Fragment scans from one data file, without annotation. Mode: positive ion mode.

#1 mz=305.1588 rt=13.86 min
-----
picco 135.003 int. 4
picco 162.016 int. 2
picco 305.156 int. 26
picco 305.159 int. 52
picco 305.161 int. 100
-----

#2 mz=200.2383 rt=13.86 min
-----
picco 116.144 int. 6
picco 116.146 int. 10
picco 117.148 int. 1
picco 117.149 int. 1
picco 200.239 int. 73
picco 200.241 int. 100
-----

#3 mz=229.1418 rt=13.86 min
-----
picco 161.022 int. 10
picco 229.142 int. 100
picco 229.144 int. 75
-----

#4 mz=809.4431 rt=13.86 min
-----
picco 131.075 int. 37
picco 173.154 int. 38
picco 243.120 int. 41
picco 541.352 int. 48
picco 790.199 int. 47
picco 792.524 int. 40
picco 793.009 int. 50
picco 796.256 int. 47
picco 796.778 int. 45
picco 802.574 int. 52
picco 809.438 int. 100
picco 809.443 int. 41
picco 809.447 int. 65
picco 809.452 int. 94
-----

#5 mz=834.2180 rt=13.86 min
-----
picco 115.114 int. 100
picco 371.103 int. 85
picco 446.126 int. 62
picco 777.514 int. 54
picco 786.995 int. 66
picco 792.239 int. 69
picco 795.530 int. 55
picco 804.218 int. 61
picco 805.200 int. 78
picco 809.537 int. 100
picco 831.568 int. 55
picco 832.074 int. 54
picco 832.079 int. 62
picco 832.092 int. 63
-----

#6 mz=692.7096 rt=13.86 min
-----
picco 103.075 int. 57
picco 133.087 int. 61
picco 285.868 int. 49
picco 297.244 int. 51
picco 364.967 int. 69
picco 465.317 int. 53
picco 493.036 int. 53
picco 668.761 int. 58
picco 690.450 int. 77
picco 690.455 int. 76
picco 690.625 int. 65
picco 690.695 int. 100
picco 690.708 int. 50
picco 691.194 int. 68
-----

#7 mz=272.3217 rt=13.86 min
-----
picco 173.212 int. 6
picco 185.214 int. 11
picco 186.222 int. 7
picco 186.226 int. 7
picco 187.226 int. 10
picco 187.228 int. 5
picco 187.230 int. 7
picco 272.324 int. 100
-----

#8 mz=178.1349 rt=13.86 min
-----
picco 97.076 int. 11
picco 120.087 int. 19
picco 132.081 int. 13
picco 137.109 int. 12
picco 138.112 int. 12
picco 161.101 int. 8
picco 163.046 int. 12
picco 178.136 int. 100
picco 178.138 int. 47
-----

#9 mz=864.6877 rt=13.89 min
-----
picco 200.241 int. 100
picco 201.244 int. 11
-----

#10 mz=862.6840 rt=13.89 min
-----
picco 200.236 int. 14
picco 200.239 int. 31
picco 200.241 int. 100
picco 201.242 int. 9
picco 201.244 int. 4
-----

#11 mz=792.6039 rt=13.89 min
-----
picco 128.144 int. 5
picco 128.146 int. 9
picco 130.159 int. 45
picco 130.161 int. 100
picco 130.163 int. 81
picco 131.163 int. 6
picco 131.165 int. 10
picco 792.604 int. 5
picco 792.608 int. 6
picco 792.613 int. 8
-----

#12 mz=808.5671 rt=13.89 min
-----
picco 144.138 int. 26
picco 144.178 int. 12
picco 146.118 int. 100
picco 146.122 int. 24
picco 685.444 int. 14
picco 687.978 int. 5
picco 806.622 int. 9
-----

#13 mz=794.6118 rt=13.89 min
-----
picco 130.127 int. 11
picco 130.161 int. 100
picco 131.167 int. 18
picco 132.104 int. 7
picco 199.133 int. 12
picco 661.548 int. 5
picco 792.604 int. 13
picco 794.612 int. 9
-----

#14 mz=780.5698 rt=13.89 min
-----
picco 115.126 int. 6
picco 116.108 int. 11
picco 116.113 int. 4
picco 118.125 int. 100
picco 119.128 int. 9
-----

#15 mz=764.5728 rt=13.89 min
-----
picco 101.072 int. 21
picco 102.093 int. 44
picco 102.129 int. 100
picco 103.095 int. 6
picco 103.132 int. 7
-----

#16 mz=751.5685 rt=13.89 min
-----
picco 200.241 int. 43
picco 202.243 int. 20
picco 685.489 int. 11
picco 708.854 int. 10
picco 722.144 int. 11
picco 749.556 int. 14
picco 751.569 int. 100
-----

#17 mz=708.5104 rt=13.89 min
-----
picco 607.390 int. 7
picco 607.398 int. 3
picco 663.451 int. 30
picco 663.463 int. 14
picco 663.480 int. 5
picco 664.441 int. 5
picco 664.457 int. 20
picco 664.469 int. 12
picco 665.455 int. 5
picco 665.500 int. 3
picco 668.136 int. 1
picco 708.514 int. 100
-----

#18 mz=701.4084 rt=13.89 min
-----
picco 665.533 int. 1
picco 671.576 int. 3
picco 699.691 int. 2
picco 701.410 int. 100
-----

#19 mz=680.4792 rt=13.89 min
-----
picco 663.455 int. 100
picco 664.461 int. 34
picco 665.459 int. 10
picco 665.472 int. 4
-----

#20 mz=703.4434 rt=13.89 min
-----
picco 633.501 int. 9
picco 634.516 int. 6
picco 701.414 int. 100
-----

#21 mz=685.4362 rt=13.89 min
-----
picco 685.435 int. 65
picco 685.439 int. 100
picco 685.468 int. 4
picco 685.472 int. 1
-----

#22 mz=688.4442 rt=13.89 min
-----
picco 686.441 int. 100
picco 688.442 int. 6
-----

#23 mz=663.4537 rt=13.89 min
-----
picco 98.084 int. 2
picco 147.124 int. 3
picco 149.125 int. 3
picco 383.132 int. 2
picco 439.201 int. 3
picco 495.274 int. 3
picco 551.333 int. 6
picco 551.355 int. 3
picco 604.733 int. 2
picco 607.394 int. 37
picco 607.433 int. 2
picco 608.391 int. 4
picco 608.403 int. 5
picco 663.455 int. 100
-----

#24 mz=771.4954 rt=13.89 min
-----
picco 115.113 int. 80
picco 115.114 int. 56
picco 115.116 int. 100
picco 133.089 int. 62
picco 270.226 int. 59
picco 305.214 int. 74
picco 439.330 int. 69
picco 475.341 int. 72
picco 734.670 int. 66
picco 746.820 int. 80
picco 750.833 int. 61
picco 769.195 int. 80
picco 769.472 int. 85
picco 769.533 int. 67
-----

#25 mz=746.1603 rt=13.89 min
-----
picco 95.087 int. 39
picco 101.099 int. 40
picco 115.113 int. 85
picco 214.158 int. 42
picco 243.179 int. 72
picco 330.245 int. 66
picco 417.309 int. 43
picco 620.570 int. 39
picco 715.471 int. 64
picco 744.520 int. 88
picco 744.524 int. 42
picco 746.159 int. 64
picco 746.164 int. 100
picco 746.168 int. 45
-----

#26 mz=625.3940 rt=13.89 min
-----
picco 297.184 int. 18
picco 623.400 int. 17
picco 623.439 int. 6
picco 625.394 int. 100
-----

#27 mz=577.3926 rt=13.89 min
-----
picco 121.066 int. 20
picco 133.087 int. 17
picco 137.019 int. 6
picco 461.263 int. 11
picco 559.384 int. 5
picco 560.397 int. 6
picco 577.388 int. 48
picco 577.400 int. 100
-----

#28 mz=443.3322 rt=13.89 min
-----
picco 181.125 int. 13
picco 265.102 int. 11
picco 300.098 int. 4
picco 315.189 int. 10
picco 375.197 int. 9
picco 396.180 int. 12
picco 399.253 int. 16
picco 400.457 int. 2
picco 443.330 int. 59
picco 443.337 int. 100
-----

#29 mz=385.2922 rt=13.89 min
-----
picco 105.057 int. 15
picco 316.202 int. 9
picco 337.332 int. 14
picco 385.291 int. 33
picco 385.294 int. 45
picco 385.298 int. 100
-----

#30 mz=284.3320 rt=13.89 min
-----
picco 284.281 int. 10
picco 284.297 int. 19
picco 284.302 int. 16
picco 284.331 int. 41
picco 284.334 int. 100
picco 284.337 int. 57
picco 284.339 int. 32
-----

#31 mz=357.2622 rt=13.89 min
-----
picco 97.029 int. 10
picco 150.095 int. 7
picco 357.262 int. 65
picco 357.265 int. 100
-----

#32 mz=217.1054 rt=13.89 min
-----
picco 216.135 int. 25
picco 217.105 int. 28
picco 217.107 int. 100
picco 217.109 int. 77
picco 217.121 int. 28
-----

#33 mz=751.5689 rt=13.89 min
-----
picco 102.079 int. 11
picco 102.095 int. 10
picco 102.129 int. 28
picco 685.439 int. 17
picco 686.449 int. 7
picco 746.617 int. 14
picco 747.615 int. 10
picco 748.548 int. 10
picco 749.539 int. 6
picco 749.560 int. 5
picco 749.625 int. 3
picco 751.565 int. 76
picco 751.574 int. 100
-----

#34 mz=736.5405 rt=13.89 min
-----
picco 130.172 int. 43
picco 177.117 int. 37
picco 608.411 int. 14
picco 663.455 int. 17
picco 664.465 int. 52
picco 682.282 int. 18
picco 685.444 int. 14
picco 686.453 int. 44
picco 734.524 int. 18
picco 734.542 int. 16
picco 736.539 int. 24
picco 736.543 int. 77
picco 736.547 int. 100
picco 736.552 int. 37
-----

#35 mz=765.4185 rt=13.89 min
-----
picco 103.078 int. 31
picco 307.238 int. 18
picco 339.248 int. 19
picco 504.872 int. 18
picco 568.548 int. 17
picco 746.159 int. 17
picco 763.862 int. 41
picco 765.418 int. 100
picco 765.427 int. 61
-----

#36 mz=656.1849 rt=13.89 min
-----
picco 115.114 int. 44
picco 301.221 int. 36
picco 380.283 int. 44
picco 457.561 int. 36
picco 512.878 int. 39
picco 628.991 int. 36
picco 654.098 int. 53
picco 654.102 int. 66
picco 654.106 int. 100
picco 654.110 int. 75
picco 654.442 int. 50
picco 654.446 int. 36
picco 656.181 int. 47
picco 656.189 int. 85
-----

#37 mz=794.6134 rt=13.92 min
-----
picco 130.098 int. 5
picco 130.161 int. 100
picco 131.165 int. 10
picco 132.103 int. 9
picco 132.108 int. 7
picco 132.989 int. 5
picco 792.595 int. 6
-----

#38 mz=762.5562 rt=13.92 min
-----
picco 100.114 int. 19
picco 101.072 int. 64
picco 101.117 int. 6
picco 102.093 int. 21
picco 102.130 int. 100
picco 762.557 int. 8
-----

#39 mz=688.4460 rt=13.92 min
-----
picco 686.441 int. 100
picco 688.442 int. 5
picco 688.451 int. 5
-----

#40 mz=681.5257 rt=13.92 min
-----
picco 607.394 int. 6
picco 607.402 int. 4
picco 663.455 int. 100
picco 664.461 int. 50
picco 665.459 int. 9
picco 681.519 int. 4
picco 681.527 int. 27
-----

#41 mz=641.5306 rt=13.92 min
-----
picco 135.122 int. 2
picco 639.513 int. 7
picco 641.537 int. 100
-----

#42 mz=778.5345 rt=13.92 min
-----
picco 101.098 int. 28
picco 117.098 int. 44
picco 147.105 int. 28
picco 237.170 int. 23
picco 547.395 int. 22
picco 759.240 int. 32
picco 776.184 int. 58
picco 776.233 int. 25
picco 776.514 int. 25
picco 776.519 int. 52
picco 776.827 int. 42
picco 778.537 int. 41
picco 778.541 int. 21
picco 778.546 int. 100
-----

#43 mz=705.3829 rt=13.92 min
-----
picco 115.113 int. 24
picco 325.683 int. 26
picco 686.184 int. 28
picco 686.458 int. 24
picco 686.702 int. 24
picco 689.417 int. 33
picco 703.135 int. 36
picco 703.446 int. 27
picco 703.706 int. 26
picco 703.806 int. 26
picco 705.375 int. 28
picco 705.379 int. 38
picco 705.383 int. 100
picco 705.388 int. 63
-----

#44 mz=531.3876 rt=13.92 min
-----
picco 101.072 int. 49
picco 165.090 int. 8
picco 343.148 int. 31
picco 359.212 int. 14
picco 372.230 int. 12
picco 406.896 int. 4
picco 512.391 int. 14
picco 515.357 int. 34
picco 515.365 int. 45
picco 531.383 int. 100
picco 531.387 int. 66
picco 531.390 int. 95
picco 531.394 int. 41
-----

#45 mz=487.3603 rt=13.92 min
-----
picco 165.129 int. 30
picco 214.061 int. 21
picco 359.203 int. 21
picco 442.210 int. 24
picco 487.358 int. 89
picco 487.365 int. 100
-----

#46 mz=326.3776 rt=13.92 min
-----
picco 186.222 int. 8
picco 186.224 int. 8
picco 326.376 int. 68
picco 326.379 int. 100
picco 326.382 int. 18
-----

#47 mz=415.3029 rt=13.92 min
-----
picco 118.063 int. 20
picco 130.159 int. 27
picco 303.227 int. 20
picco 415.303 int. 100
-----

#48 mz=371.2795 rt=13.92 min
-----
picco 104.051 int. 10
picco 106.071 int. 9
picco 133.091 int. 100
picco 134.095 int. 25
picco 164.105 int. 8
picco 164.111 int. 19
picco 169.106 int. 12
picco 180.103 int. 7
picco 192.116 int. 10
picco 313.200 int. 8
picco 371.280 int. 80
-----

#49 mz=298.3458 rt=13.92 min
-----
picco 116.151 int. 19
picco 186.222 int. 18
picco 200.239 int. 28
picco 256.269 int. 15
picco 257.269 int. 7
picco 298.343 int. 18
picco 298.348 int. 100
-----

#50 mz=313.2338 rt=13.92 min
-----
picco 272.151 int. 11
picco 313.233 int. 53
picco 313.236 int. 100
-----

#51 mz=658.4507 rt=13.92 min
-----
picco 115.113 int. 43
picco 185.136 int. 27
picco 309.883 int. 29
picco 361.879 int. 32
picco 396.737 int. 27
picco 642.422 int. 28
picco 654.159 int. 27
picco 656.732 int. 29
picco 656.902 int. 42
picco 656.922 int. 30
picco 656.930 int. 100
picco 658.446 int. 29
picco 658.450 int. 62
picco 658.454 int. 92
-----

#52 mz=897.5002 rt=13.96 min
-----
picco 99.081 int. 23
picco 117.089 int. 26
picco 117.093 int. 31
picco 149.021 int. 24
picco 211.242 int. 32
picco 270.319 int. 25
picco 395.272 int. 37
picco 847.502 int. 36
picco 897.489 int. 28
picco 897.494 int. 56
picco 897.498 int. 100
picco 897.503 int. 49
picco 897.508 int. 39
picco 897.513 int. 39
-----

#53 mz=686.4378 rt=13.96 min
-----
picco 169.162 int. 30
picco 686.433 int. 77
picco 686.441 int. 100
-----

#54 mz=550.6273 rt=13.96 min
-----
picco 449.755 int. 10
picco 550.635 int. 100
-----

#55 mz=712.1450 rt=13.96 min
-----
picco 101.101 int. 54
picco 109.103 int. 66
picco 115.111 int. 90
picco 115.113 int. 73
picco 133.087 int. 100
picco 433.346 int. 77
picco 447.035 int. 98
picco 454.325 int. 72
picco 489.359 int. 59
picco 499.365 int. 51
picco 646.357 int. 60
picco 698.212 int. 65
picco 710.500 int. 84
picco 710.509 int. 92
-----

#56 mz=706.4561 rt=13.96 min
-----
picco 133.105 int. 43
picco 210.116 int. 42
picco 292.155 int. 37
picco 682.765 int. 37
picco 682.786 int. 100
picco 682.794 int. 53
picco 683.120 int. 46
picco 683.129 int. 74
picco 683.459 int. 44
picco 687.468 int. 38
picco 687.812 int. 38
picco 690.201 int. 49
picco 690.695 int. 37
picco 704.683 int. 41
-----

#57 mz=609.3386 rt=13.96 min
-----
picco 609.315 int. 3
picco 609.335 int. 22
picco 609.339 int. 100
picco 609.343 int. 74
picco 609.436 int. 3
-----

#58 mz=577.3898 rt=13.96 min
-----
picco 158.967 int. 4
picco 512.180 int. 8
picco 575.411 int. 12
picco 577.392 int. 100
-----

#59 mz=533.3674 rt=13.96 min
-----
picco 163.113 int. 19
picco 207.103 int. 11
picco 331.153 int. 13
picco 403.235 int. 12
picco 436.212 int. 2
picco 515.357 int. 9
picco 530.859 int. 4
picco 531.383 int. 20
picco 531.390 int. 25
picco 531.431 int. 9
picco 533.367 int. 100
-----

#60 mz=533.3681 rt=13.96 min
-----
picco 96.059 int. 10
picco 477.190 int. 3
picco 533.367 int. 100
-----

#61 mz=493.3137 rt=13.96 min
-----
picco 111.043 int. 4
picco 127.118 int. 5
picco 128.085 int. 8
picco 155.071 int. 6
picco 297.244 int. 6
picco 386.182 int. 6
picco 425.219 int. 6
picco 491.297 int. 4
picco 493.306 int. 17
picco 493.310 int. 34
picco 493.313 int. 100
picco 493.317 int. 30
picco 493.320 int. 29
-----

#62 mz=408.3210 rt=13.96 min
-----
picco 109.101 int. 7
picco 111.091 int. 7
picco 134.099 int. 13
picco 136.116 int. 11
picco 146.124 int. 9
picco 198.149 int. 4
picco 198.153 int. 20
picco 211.180 int. 11
picco 211.183 int. 17
picco 211.185 int. 7
picco 211.187 int. 15
picco 342.130 int. 1
picco 408.322 int. 68
picco 408.325 int. 100
-----

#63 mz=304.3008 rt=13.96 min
-----
picco 212.243 int. 16
picco 212.245 int. 5
picco 304.301 int. 40
picco 304.303 int. 100
-----

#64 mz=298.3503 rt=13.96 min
-----
picco 95.088 int. 2
picco 116.147 int. 4
picco 153.168 int. 5
picco 186.222 int. 4
picco 186.224 int. 6
picco 187.228 int. 5
picco 199.182 int. 3
picco 254.287 int. 2
picco 256.266 int. 3
picco 298.348 int. 95
picco 298.351 int. 100
picco 298.354 int. 33
-----

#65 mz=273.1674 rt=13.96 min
-----
picco 218.787 int. 2
picco 273.164 int. 36
picco 273.166 int. 44
picco 273.169 int. 100
-----

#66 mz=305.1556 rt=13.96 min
-----
picco 126.977 int. 12
picco 238.008 int. 12
picco 261.037 int. 18
picco 305.153 int. 32
picco 305.156 int. 63
picco 305.159 int. 100
-----

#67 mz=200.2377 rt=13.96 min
-----
picco 116.144 int. 5
picco 116.146 int. 9
picco 116.147 int. 1
picco 200.239 int. 100
picco 200.241 int. 78
-----

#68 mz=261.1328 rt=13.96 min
-----
picco 260.111 int. 5
picco 260.294 int. 2
picco 261.131 int. 80
picco 261.134 int. 100
picco 261.136 int. 67
-----

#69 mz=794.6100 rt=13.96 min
-----
picco 129.142 int. 14
picco 130.157 int. 24
picco 130.161 int. 100
picco 130.163 int. 55
picco 131.162 int. 14
picco 131.163 int. 25
picco 131.167 int. 14
picco 146.120 int. 27
picco 146.122 int. 13
picco 576.489 int. 14
picco 776.563 int. 13
picco 791.465 int. 13
picco 792.582 int. 17
picco 792.617 int. 16
-----

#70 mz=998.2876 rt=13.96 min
-----
picco 187.118 int. 36
picco 299.067 int. 43
picco 355.076 int. 37
picco 371.106 int. 100
picco 371.109 int. 43
picco 371.112 int. 44
picco 432.087 int. 35
picco 445.122 int. 43
picco 445.129 int. 50
picco 463.135 int. 32
picco 594.167 int. 31
picco 998.281 int. 39
picco 998.286 int. 58
picco 998.291 int. 43
-----

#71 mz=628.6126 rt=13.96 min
-----
picco 383.321 int. 33
picco 626.607 int. 45
picco 628.607 int. 64
picco 628.611 int. 48
picco 628.615 int. 33
picco 628.619 int. 100
-----

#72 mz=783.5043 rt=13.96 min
-----
picco 101.095 int. 72
picco 737.448 int. 74
picco 754.748 int. 74
picco 760.843 int. 68
picco 761.519 int. 68
picco 761.841 int. 66
picco 774.525 int. 99
picco 776.189 int. 69
picco 779.049 int. 93
picco 779.207 int. 100
picco 780.200 int. 91
picco 780.500 int. 82
picco 781.158 int. 95
picco 781.172 int. 68
-----

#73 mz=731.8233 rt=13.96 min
-----
picco 97.101 int. 14
picco 115.114 int. 35
picco 131.069 int. 19
picco 173.156 int. 26
picco 301.224 int. 22
picco 417.312 int. 16
picco 494.571 int. 13
picco 729.842 int. 75
picco 729.983 int. 13
picco 730.171 int. 60
picco 731.824 int. 100
-----

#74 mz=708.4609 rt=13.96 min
-----
picco 115.114 int. 94
picco 132.110 int. 75
picco 272.198 int. 55
picco 293.834 int. 57
picco 374.251 int. 60
picco 492.345 int. 56
picco 497.576 int. 55
picco 514.099 int. 54
picco 525.324 int. 66
picco 631.415 int. 54
picco 706.719 int. 63
picco 706.807 int. 64
picco 706.824 int. 64
picco 708.463 int. 100
-----

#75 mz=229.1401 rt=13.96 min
-----
picco 173.974 int. 19
picco 183.116 int. 13
picco 229.142 int. 100
-----

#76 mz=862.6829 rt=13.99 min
-----
picco 111.116 int. 9
picco 111.119 int. 6
picco 113.062 int. 5
picco 158.965 int. 5
picco 200.236 int. 31
picco 200.239 int. 75
picco 200.241 int. 100
picco 200.243 int. 37
picco 200.245 int. 22
picco 201.239 int. 4
picco 201.246 int. 23
picco 201.251 int. 5
picco 860.627 int. 5
-----

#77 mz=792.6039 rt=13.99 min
-----
picco 128.142 int. 15
picco 129.103 int. 6
picco 129.148 int. 9
picco 130.161 int. 100
picco 131.163 int. 8
picco 132.168 int. 5
picco 792.604 int. 7
-----

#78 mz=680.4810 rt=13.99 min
-----
picco 250.313 int. 6
picco 607.386 int. 19
picco 662.837 int. 4
picco 663.455 int. 100
picco 663.463 int. 94
picco 664.457 int. 57
picco 664.465 int. 30
picco 665.455 int. 14
picco 666.463 int. 11
picco 667.626 int. 4
-----

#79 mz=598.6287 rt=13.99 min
-----
picco 597.685 int. 6
picco 598.291 int. 5
picco 598.620 int. 52
picco 598.628 int. 46
picco 598.635 int. 100
picco 598.647 int. 41
-----

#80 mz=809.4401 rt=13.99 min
-----
picco 147.100 int. 31
picco 157.132 int. 30
picco 789.257 int. 32
picco 793.004 int. 49
picco 795.200 int. 47
picco 801.858 int. 29
picco 804.868 int. 31
picco 805.872 int. 33
picco 806.222 int. 38
picco 807.870 int. 29
picco 809.434 int. 88
picco 809.438 int. 33
picco 809.447 int. 100
picco 809.452 int. 74
-----

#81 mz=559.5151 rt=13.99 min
-----
picco 102.129 int. 5
picco 103.131 int. 5
picco 521.395 int. 3
picco 559.515 int. 34
picco 559.518 int. 100
picco 559.522 int. 68
-----

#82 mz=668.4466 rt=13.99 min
-----
picco 115.113 int. 13
picco 214.158 int. 13
picco 243.177 int. 13
picco 272.196 int. 11
picco 285.868 int. 11
picco 395.020 int. 12
picco 455.326 int. 13
picco 652.927 int. 12
picco 666.438 int. 14
picco 666.454 int. 25
picco 666.475 int. 19
picco 666.797 int. 28
picco 666.805 int. 21
picco 668.451 int. 100
-----

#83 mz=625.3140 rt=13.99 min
-----
picco 144.081 int. 11
picco 147.102 int. 15
picco 336.262 int. 11
picco 355.216 int. 15
picco 363.107 int. 8
picco 383.259 int. 10
picco 416.315 int. 7
picco 511.851 int. 11
picco 516.334 int. 15
picco 590.382 int. 12
picco 625.311 int. 100
picco 625.315 int. 29
picco 625.319 int. 80
picco 625.323 int. 39
-----

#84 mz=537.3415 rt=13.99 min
-----
picco 98.037 int. 5
picco 105.070 int. 7
picco 112.051 int. 4
picco 199.100 int. 8
picco 468.154 int. 4
picco 535.325 int. 5
picco 535.376 int. 4
picco 537.334 int. 20
picco 537.337 int. 27
picco 537.341 int. 100
picco 537.345 int. 39
picco 537.348 int. 32
-----

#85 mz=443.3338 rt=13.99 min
-----
picco 101.117 int. 13
picco 187.072 int. 10
picco 217.084 int. 7
picco 277.219 int. 10
picco 285.179 int. 10
picco 299.162 int. 20
picco 299.168 int. 10
picco 299.170 int. 9
picco 399.253 int. 26
picco 399.256 int. 8
picco 400.258 int. 8
picco 443.334 int. 100
picco 443.337 int. 82
picco 443.340 int. 22
-----

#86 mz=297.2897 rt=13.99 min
-----
picco 186.224 int. 38
picco 186.226 int. 33
picco 186.228 int. 39
picco 241.232 int. 33
picco 297.290 int. 87
picco 297.293 int. 100
-----

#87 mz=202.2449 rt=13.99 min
-----
picco 115.135 int. 6
picco 116.146 int. 40
picco 116.151 int. 10
picco 117.149 int. 34
picco 118.152 int. 9
picco 202.247 int. 100
-----

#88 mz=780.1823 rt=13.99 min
-----
picco 99.123 int. 25
picco 103.075 int. 26
picco 115.114 int. 38
picco 117.089 int. 27
picco 124.082 int. 25
picco 134.090 int. 30
picco 177.115 int. 46
picco 233.176 int. 25
picco 747.952 int. 29
picco 756.260 int. 28
picco 777.250 int. 31
picco 778.497 int. 26
picco 778.537 int. 100
picco 780.182 int. 47
-----

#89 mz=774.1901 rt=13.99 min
-----
picco 99.081 int. 93
picco 133.091 int. 84
picco 173.156 int. 92
picco 179.038 int. 34
picco 272.702 int. 44
picco 274.160 int. 71
picco 417.302 int. 100
picco 446.831 int. 33
picco 644.382 int. 19
picco 736.020 int. 86
picco 745.542 int. 81
picco 771.261 int. 86
picco 774.191 int. 76
picco 774.200 int. 56
-----

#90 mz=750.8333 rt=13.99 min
-----
picco 101.098 int. 28
picco 115.111 int. 15
picco 115.113 int. 100
picco 115.114 int. 61
picco 115.116 int. 30
picco 117.091 int. 15
picco 117.093 int. 19
picco 173.154 int. 21
picco 173.156 int. 29
picco 173.158 int. 21
picco 272.201 int. 18
picco 330.242 int. 16
picco 745.538 int. 15
picco 750.837 int. 16
-----

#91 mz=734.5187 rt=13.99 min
-----
picco 200.245 int. 34
picco 281.689 int. 40
picco 687.464 int. 40
picco 688.451 int. 44
picco 693.960 int. 42
picco 698.688 int. 41
picco 702.201 int. 41
picco 712.148 int. 50
picco 719.793 int. 48
picco 732.051 int. 51
picco 732.530 int. 47
picco 732.971 int. 50
picco 734.512 int. 100
picco 734.516 int. 44
-----

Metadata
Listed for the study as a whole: Penicillium atramentosum, Vibrio cholerae O1 biovar El Tor
MS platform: timsTOF fleX
Preparation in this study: LC-TIMS-MS/MS and MALDI-TIMS-qTOF imaging on a timsTOF fleX; samples at 1 mg/mL in methanol.
Method: timsTOF fleX
Data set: TIMSCONVERT Raw Data LC-TIMS-MS/MS MALDI-TIMS-qTOF-DD MAALDI-TIMS-qTOF-IMS
Accession: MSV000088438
